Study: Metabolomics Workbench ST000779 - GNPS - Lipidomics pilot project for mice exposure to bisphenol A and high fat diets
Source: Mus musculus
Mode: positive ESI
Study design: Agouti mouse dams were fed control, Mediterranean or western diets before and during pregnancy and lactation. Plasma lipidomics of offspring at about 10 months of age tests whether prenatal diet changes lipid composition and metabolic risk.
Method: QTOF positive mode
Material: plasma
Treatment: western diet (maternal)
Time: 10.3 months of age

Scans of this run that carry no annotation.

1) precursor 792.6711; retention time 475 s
184.0733	93
264.2690	98
604.6048	36
612.6081	45
617.5118	23
641.5893	50
643.6017	140
766.6584	87
782.5748	146
784.5897	504
792.6624	999

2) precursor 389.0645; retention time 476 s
116.9687	149
195.0364	999
371.0544	235
389.0652	60

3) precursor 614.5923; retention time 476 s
195.0371	93
313.2755	173
314.2787	300
315.2815	196
339.2904	147
340.2943	299
341.2971	233
578.5225	41
579.5270	999
597.5383	101

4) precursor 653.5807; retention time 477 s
59.0634	199
313.2748	126
314.2778	165
315.2811	133
339.2881	103
340.2947	215
341.3008	170
381.3000	65
578.5198	47
579.5267	999
597.5395	46
614.4714	41
614.5549	91
634.6138	46
653.5721	748

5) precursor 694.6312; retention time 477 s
100.1130	83
313.2054	50
321.2099	223
322.2130	49
339.2203	154
377.2371	56
579.5341	999
633.4760	384
634.4781	239
653.5682	115
694.6289	252

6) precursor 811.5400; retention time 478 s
184.0737	618
217.0181	513
616.1757	92
617.1790	613
617.5126	999
631.6202	86
793.6746	238
801.6866	770

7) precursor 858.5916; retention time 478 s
184.0735	88
217.0172	100
616.1771	45
617.1786	367
617.5109	419
793.6752	95
811.2106	203
811.6035	999
858.6038	266

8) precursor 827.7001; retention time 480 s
184.0733	234
640.5948	176
764.5921	300
823.6669	763
827.6956	999

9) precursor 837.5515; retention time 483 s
184.0730	103
217.0169	225
264.2686	215
600.6111	133
618.6185	438
636.6335	49
643.5287	709
654.6141	49
778.6087	107
780.6718	999
798.6820	433
837.5526	180

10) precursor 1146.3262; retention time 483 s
217.0168	50
355.0689	72
371.1013	72
429.0890	59
445.1189	68
618.6188	50
643.5269	345
778.6082	78
780.6752	141
798.6881	45
837.6395	999
1111.2982	50
1146.3279	620

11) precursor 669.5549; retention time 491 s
337.2730	48
339.2892	653
365.3030	178
367.3196	55
629.5466	518
647.5494	243
651.5538	53
651.6381	82
662.6033	350
664.4540	158
664.5866	999

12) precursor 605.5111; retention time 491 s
217.0173	302
279.1144	19
335.1769	17
411.0468	260
429.0447	27
587.0517	44
605.5125	999
